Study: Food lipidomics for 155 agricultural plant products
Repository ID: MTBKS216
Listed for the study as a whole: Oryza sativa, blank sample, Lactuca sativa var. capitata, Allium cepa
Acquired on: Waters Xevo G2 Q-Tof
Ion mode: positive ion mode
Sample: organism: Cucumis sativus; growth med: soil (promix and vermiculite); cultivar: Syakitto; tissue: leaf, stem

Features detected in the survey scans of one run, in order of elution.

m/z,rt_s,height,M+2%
810.651,399,4.3e2,-
885.547,399,3.5e2,-
873.500,400,6.2e2,-
874.600,400,4.9e2,-
536.503,400,4.7e2,-
1436.915,400,7.7e2,-
783.565,400,4.3e2,-
880.629,401,1.2e3,-
865.670,401,4.2e2,-
695.454,401,4.1e2,-
392.285,402,5.4e2,-
907.522,402,4.9e2,-
713.487,402,4.8e2,-
912.737,402,4.1e2,-
888.757,403,5.1e2,-
199.171,403,4.7e2,-
894.517,403,4.5e2,-
885.564,403,3.7e2,-
568.432,403,3.6e2,-
535.506,404,1.5e3,-
505.497,404,1.1e3,-
929.608,404,8.6e2,-
757.562,404,8.3e2,-
691.507,404,7.5e2,-
779.548,404,7.0e2,-
847.707,404,5.4e2,-
784.521,404,5.0e2,-
860.726,404,4.4e2,-
884.713,405,1.4e3,-
183.149,405,6.9e2,-
907.534,405,6.7e2,-
1059.818,405,4.6e2,-
911.744,405,4.0e2,-
786.593,405,3.8e2,-
1460.974,405,6.0e2,-
139.123,405,4.9e2,-
125.107,405,4.4e2,-
147.929,405,1.2e3,-
782.566,405,9.1e2,-
1438.963,405,6.0e2,-
909.521,405,5.9e2,-
129.101,405,4.6e2,-
909.663,405,4.1e2,-
930.632,405,3.6e2,-
842.593,405,3.6e2,-
778.547,406,9.9e2,-
1058.832,406,7.0e2,-
784.573,406,6.3e2,-
908.520,406,5.5e2,-
778.514,406,4.8e2,-
765.619,406,4.7e2,-
672.644,406,3.6e2,-
740.680,406,8.4e2,-
535.518,406,7.6e2,-
1446.967,406,6.5e2,-
766.621,406,4.1e2,-
908.671,406,3.7e2,-
341.306,406,3.7e2,-
142.123,406,3.6e2,-
712.690,406,7.9e2,-
190.958,406,7.7e2,-
762.696,406,7.3e2,-
635.586,406,6.8e2,-
759.572,406,5.9e2,-
910.717,406,4.9e2,-
873.707,406,4.5e2,-
427.384,406,4.5e2,-
713.511,406,4.3e2,-
676.591,406,4.2e2,-
722.653,407,6.5e2,-
573.488,407,4.0e2,-
897.549,407,3.5e2,-
1438.947,407,8.3e2,-
892.546,407,6.1e2,-
301.216,407,5.8e2,-
536.512,407,4.2e2,-
596.492,407,3.9e2,-
790.704,407,3.6e2,-
391.281,408,1.7e3,-
757.554,408,8.1e2,-
595.474,408,8.1e2,-
569.427,408,4.8e2,-
766.655,408,4.6e2,-
653.601,408,4.5e2,-
809.545,409,1.2e3,-
581.467,409,9.8e2,-
437.469,409,6.5e2,-
338.338,409,4.3e2,-
898.746,409,4.3e2,-
580.465,409,1.4e3,-
712.485,409,1.2e3,-
1009.792,409,1.1e3,-
710.473,409,1.0e3,-
1439.984,409,9.0e2,-
409.381,409,8.0e2,-
327.306,409,7.0e2,-
205.196,409,6.7e2,-
341.323,409,6.1e2,-
151.123,409,4.6e2,-
758.575,410,1.1e3,-
710.481,410,1.1e3,-
862.703,410,8.5e2,-
203.180,410,7.9e2,-
163.147,410,7.6e2,-
171.147,410,6.9e2,-
757.708,410,5.9e2,-
1052.865,410,4.8e2,-
1447.965,410,4.7e2,-
177.165,410,4.5e2,-
652.511,410,3.8e2,-
786.711,410,3.8e2,-
757.690,411,1.1e3,-
731.677,411,1.1e3,-
189.162,411,8.9e2,-
191.179,411,8.8e2,-
149.134,411,8.6e2,-
740.707,411,6.1e2,-
427.373,411,6.1e2,-
477.445,411,5.5e2,-
910.738,411,4.5e2,-
137.130,411,4.5e2,-
636.607,411,4.3e2,-
886.744,411,4.3e2,-
407.359,411,4.2e2,-
780.576,412,7.3e2,-
737.599,412,5.5e2,-
553.431,412,1.3e3,-
716.505,412,7.7e2,-
612.496,412,4.1e2,-
691.510,413,6.4e2,-
169.132,414,1.4e3,-
689.489,414,8.5e2,-
111.089,414,7.3e2,-
870.615,414,6.0e2,-
948.285,414,5.2e2,-
873.567,415,1.4e3,-
901.026,415,6.8e2,-
1445.937,415,6.0e2,-
892.531,415,5.5e2,-
887.593,415,4.5e2,-
759.571,415,4.2e2,-
998.751,415,4.1e2,-
596.472,415,4.0e2,-
947.277,415,4.0e2,-
886.572,415,3.6e2,-
778.531,416,1.0e3,-
780.548,416,8.8e2,-
865.504,416,5.9e2,-
693.466,416,5.2e2,-
715.518,416,4.4e2,-
1011.757,416,4.3e2,-
901.538,416,1.4e3,-
812.659,416,8.0e2,-
296.260,416,5.3e2,-
848.725,416,4.5e2,-
170.130,417,1.2e3,-
829.720,417,4.6e2,-
904.567,417,4.3e2,-
975.797,417,4.2e2,-
717.446,417,4.2e2,-
1447.985,417,3.9e2,-
151.125,417,3.8e2,-
1469.962,418,4.3e2,-
338.344,418,4.2e2,-
142.122,418,3.6e2,-
897.717,418,7.3e2,-
886.712,418,6.9e2,-
782.553,418,6.3e2,-
671.462,418,5.0e2,-
828.630,419,7.9e2,-
897.737,419,7.2e2,-
1461.004,419,5.3e2,-
167.034,419,5.1e2,-
896.550,419,4.1e2,-
1010.843,419,8.5e2,-
894.524,419,8.4e2,-
1078.845,419,6.9e2,-
125.108,419,5.6e2,-
778.543,420,1.0e3,-
784.575,420,6.6e2,-
1438.974,420,5.4e2,-
897.691,420,3.5e2,-
877.714,421,1.2e3,-
873.579,421,1.2e3,-
846.290,421,9.2e2,-
756.698,421,8.7e2,-
847.304,421,8.4e2,-
1438.948,421,6.1e2,-
550.417,421,5.4e2,-
1038.879,421,5.3e2,-
1463.007,421,3.9e2,-
695.468,421,3.7e2,-
896.709,421,1.6e3,-
876.717,421,1.4e3,-
886.733,421,9.9e2,-
578.567,421,5.1e2,-
551.422,421,4.4e2,-
1052.907,421,3.9e2,-
169.131,421,1.3e3,-
848.292,421,1.1e3,-
